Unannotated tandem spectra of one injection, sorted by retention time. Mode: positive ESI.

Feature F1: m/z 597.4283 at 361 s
mass: 147.1158 149.1312 151.1099 151.1481 153.1258 159.1168 161.1329 163.1470 173.1322 175.1468 177.1632 181.1574 189.1628 191.1783 193.1581 209.1530 227.1641 235.2046 236.2087 245.1311 245.1730 263.2004 287.2718 305.2823 306.2881 315.2668 316.2713 317.2772 333.2784 334.2819 335.2869 351.2876 369.2540 370.2558 371.2514 543.4431
Abund: 9 20 7 7 17 4 4 20 4 17 6 8 6 5 7 7 13 34 7 4 7 4 5 9 3 12 5 3 100 29 3 4 14 8 16 6

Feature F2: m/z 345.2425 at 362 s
mass: 149.0972 272.2005 273.2084 274.2135
Abund: 3 30 100 13

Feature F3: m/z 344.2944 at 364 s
mass: 149.1265 151.1101 163.1133 173.1336 177.1283 273.2053 274.2114 344.2939
Abund: 9 5 6 5 5 20 9 100

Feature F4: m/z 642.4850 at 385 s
mass: 163.1470 256.2271 257.2304 266.2463 315.2695 333.2784 334.2807 360.3262 369.2563 373.2703 374.2711 378.3360 379.3399 409.2507 571.4332 572.4351 573.4409 607.4103 608.4125 609.4069 642.4885
Abund: 3 56 9 4 4 21 5 7 3 30 6 17 6 4 100 31 5 20 8 5 5

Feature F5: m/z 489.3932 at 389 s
mass: 145.0989 147.1134 149.1329 153.0920 154.1236 156.1364 161.1329 163.1097 163.1462 165.1263 174.1477 175.1474 205.1232 210.1859 228.1983 265.2164 293.2097 315.2674 316.2689 317.2474 329.2526 333.2780 350.2722 371.2903 375.2852 413.3349 417.3354 429.3360 431.3495 445.3288 447.3548 470.3708 471.3681 472.3874 487.3740 489.3897
Abund: 4 4 3 5 3 8 3 3 6 4 5 2 3 7 4 3 3 7 4 3 3 4 3 2 3 4 4 2 4 7 9 3 2 2 58 100

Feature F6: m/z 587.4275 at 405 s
mass: 145.1000 147.1151 149.1311 151.1111 153.1257 161.1310 163.1477 165.1264 173.1284 175.1465 177.1612 181.1573 189.1617 221.1920 233.1882 235.2046 249.1838 251.1287 277.2142 291.2295 305.2812 315.2685 317.2848 333.2780 334.2794 341.2833 369.2555 371.2554 373.2737 457.3995 475.4149 555.4788 571.5090 573.4822 585.4446 587.4300
Abund: 4 14 17 4 5 6 17 4 4 6 4 5 5 5 5 100 12 4 4 3 8 19 14 82 6 4 9 5 4 6 7 10 8 6 11 23

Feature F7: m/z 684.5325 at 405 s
mass: 147.1148 149.1317 151.1109 161.1299 175.1470 184.1711 226.2148 249.1838 296.2585 298.2738 299.2753 315.2669 316.2719 333.2782 334.2798 335.2931 350.3411 402.3702 420.3844 421.3837 447.3454 448.3490 456.3541 613.4811 614.4827 615.4891 645.5071 646.5109 647.5145 649.4558 650.4589 651.4542 681.4692
Abund: 4 5 4 4 5 3 3 4 7 69 9 3 4 19 9 3 32 5 12 5 11 3 3 100 33 6 16 11 3 15 4 5 3

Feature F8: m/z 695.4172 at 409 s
mass: 149.1303 163.1101 171.1147 177.1621 181.1561 209.1498 215.1824 227.1627 245.1718 273.1810 291.1907 292.1960 310.2740 315.2669 316.2697 331.2635 333.2819 334.2862 349.2742 355.2569 356.2695 373.2707 374.2697 430.3293 623.4648 624.4665 625.4615 657.5069 659.4370 659.5110 660.4834 661.4443 681.5400 692.4691 692.5148 693.4904
Abund: 8 4 4 7 5 4 5 6 18 7 100 13 6 6 6 4 27 9 6 13 4 13 4 4 53 24 7 11 14 5 4 6 4 6 14 16

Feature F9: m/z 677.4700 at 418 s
mass: 147.1133 149.1319 151.1460 153.1261 163.1469 167.1412 177.1654 181.1556 219.2128 227.1666 235.2030 237.2221 254.2467 263.1993 272.2586 287.2711 297.2559 305.2824 315.2693 316.2717 333.2780 334.2835 351.2408 353.2410 369.2560 370.2578 371.2630 373.2727 551.4806 569.4923 570.4953 587.5045 623.5031 643.4880 675.4840 677.4797
Abund: 8 15 5 8 21 7 5 8 14 10 10 8 17 7 5 10 6 13 41 6 100 22 6 8 35 12 14 6 7 33 15 15 5 8 7 12

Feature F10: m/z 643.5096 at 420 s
mass: 177.0878 178.0914 193.1183 194.1227 249.1452 265.1768 333.2789 337.2357 338.2378 353.2652 409.2888 497.3807 498.3864
Abund: 100 6 44 4 4 5 9 54 14 3 3 27 9

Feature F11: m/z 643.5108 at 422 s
mass: 177.0874 178.0888 179.1018 193.1185 194.1203 337.2336 338.2365 353.2661 409.2935 497.3809 498.3821
Abund: 100 9 3 43 5 52 13 3 4 30 8

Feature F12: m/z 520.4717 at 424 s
mass: 149.1313 163.1464 167.1421 181.1346 184.1685 185.1741 201.1634 202.1800 282.2849 299.0636 317.2794 319.2982 335.2903
Abund: 39 9 51 11 100 16 5 17 6 5 7 10 5

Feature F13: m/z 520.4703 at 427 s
mass: 149.1299 150.1359 167.0606 167.1416 168.1429 184.1696 185.1725 186.1827 202.1792 203.1844 299.0616 319.3020 517.3705 518.3788
Abund: 39 8 5 48 8 100 14 8 22 5 19 5 18 5

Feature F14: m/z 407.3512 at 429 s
mass: 149.1325 151.1086 156.1348 170.1527 226.2220 233.1857 331.2603 333.2776 348.3631 366.3715
Abund: 23 14 29 14 17 15 18 35 21 100

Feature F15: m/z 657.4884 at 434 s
mass: 147.1135 149.1318 151.1111 151.1471 153.1284 163.1469 165.1261 175.1479 177.1604 189.1648 193.1572 205.1921 211.1694 221.1902 228.1936 229.1782 263.1990 267.1577 277.2172 287.2738 305.2847 315.2696 323.2739 333.2780 334.2837 335.2886 351.2432 351.2932 359.2958 369.2547 370.2516 371.2511 373.2701 375.3264 393.3406 655.5153
Abund: 4 22 4 4 5 6 5 10 6 4 9 5 12 7 5 16 5 4 4 6 9 15 5 100 27 4 10 5 13 65 9 13 4 12 5 12

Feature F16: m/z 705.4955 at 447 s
mass: 149.1324 161.1341 163.1451 269.1673 277.2187 287.2738 300.2887 305.2834 315.2709 333.2779 334.2807 351.2453 351.2855 352.2529 369.2559 370.2607 371.2500 372.2570 703.5348
Abund: 8 5 17 5 5 7 6 18 6 69 20 9 6 5 100 15 17 5 6

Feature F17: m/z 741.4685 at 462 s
mass: 333.2704 347.2601 439.2009 440.2102 495.2637 496.2213 496.2691 497.2735 551.3271 552.3281 553.3303 607.3890 608.3942 609.3970 663.4536 664.4581 665.4593
Abund: 7 5 18 5 74 5 32 6 93 41 8 100 42 7 82 24 5

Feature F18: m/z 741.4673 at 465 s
mass: 439.2011 440.2078 495.2656 496.2669 497.2709 551.3286 552.3308 553.3361 607.3895 608.3951 609.3956 610.3972 663.4503 664.4539 665.4688 709.5739
Abund: 16 3 100 35 5 87 37 7 98 42 5 4 77 32 6 3

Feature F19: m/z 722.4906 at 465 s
mass: 439.1997 495.2646 495.3875 496.2682 497.2831 551.3265 552.3276 553.3332 607.3224 607.3901 608.3925 609.3952 663.4027 663.4553 664.4608 665.4611 685.4302
Abund: 23 100 5 20 6 86 25 6 5 89 28 8 5 56 27 7 11

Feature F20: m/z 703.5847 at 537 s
mass: 703.5864
Abund: 100

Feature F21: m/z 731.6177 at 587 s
mass: 356.2893 731.6159
Abund: 5 100

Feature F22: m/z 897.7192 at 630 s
mass: 897.7155
Abund: 100

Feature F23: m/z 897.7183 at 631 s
mass: 897.6010 897.7146
Abund: 4 100

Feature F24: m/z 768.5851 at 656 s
mass: 149.1312 163.1543 226.2169 280.2671 360.3268 361.3297 378.3350 399.3252 429.3319 430.3371 765.6295 766.5224 766.6429
Abund: 5 8 6 9 100 14 19 6 55 27 37 9 20

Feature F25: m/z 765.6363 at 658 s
mass: 238.2166 266.2430 315.2634 333.2759 359.2936 360.3273 361.3266 378.3364 379.3359 396.2994 428.3995 429.3330 430.3394 431.3570 765.6403
Abund: 4 3 6 6 4 44 6 13 3 3 5 100 31 6 66

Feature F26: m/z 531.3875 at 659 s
mass: 529.3844 531.3879
Abund: 3 100

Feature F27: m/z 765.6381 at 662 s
mass: 333.2817 360.3285 399.3295 428.3913 429.3348 430.3391 431.3498 765.6377
Abund: 5 4 6 9 100 28 11 72

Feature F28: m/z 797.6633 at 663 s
mass: 216.9247 226.9487 333.2814 362.9295 383.3156 388.8579 599.4976 613.5216 614.5326 669.5757 670.5816 765.6380 795.6636 797.6672
Abund: 7 8 8 6 6 5 13 8 7 5 7 5 6 100

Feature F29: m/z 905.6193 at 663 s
mass: 158.9628 216.9210 226.9509 227.9491 294.9363 333.2786 362.9275 363.9266 381.2720 420.8835 430.9139 497.3625 498.3651 498.9020 499.3754 533.3586 556.8583 566.8939 833.6653 834.6625 835.6764 869.6435 871.6557 872.6494
Abund: 9 7 100 5 12 17 66 5 5 5 54 81 29 22 5 6 6 11 17 10 10 9 7 5

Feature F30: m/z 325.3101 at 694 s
mass: 152.9445 153.8923 155.8886 166.9237 167.9219 168.9167 168.9913 169.9171 170.9113 171.9030 185.9307 186.9268 187.0043 187.9266 188.9251 204.9392 206.9321 246.9302
Abund: 12 10 5 5 9 49 7 6 26 8 6 100 6 7 28 7 4 11

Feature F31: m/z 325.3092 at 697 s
mass: 151.8938 152.9442 153.8921 159.0063 163.1476 168.9166 169.9204 170.9126 170.9559 171.9021 185.9314 186.9269 187.0019 187.9253 188.9243 204.9351 246.9309 248.9279
Abund: 6 11 15 6 5 72 7 12 14 12 10 100 12 7 34 12 11 6

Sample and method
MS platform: maXis
Material: synthetic acyl ester mixture with fatty acid C22:2
Method: LC-MS/MS, maXis Q-ToF, positive mode
Run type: standard
Title: Synthetic mixtures of acyl esters
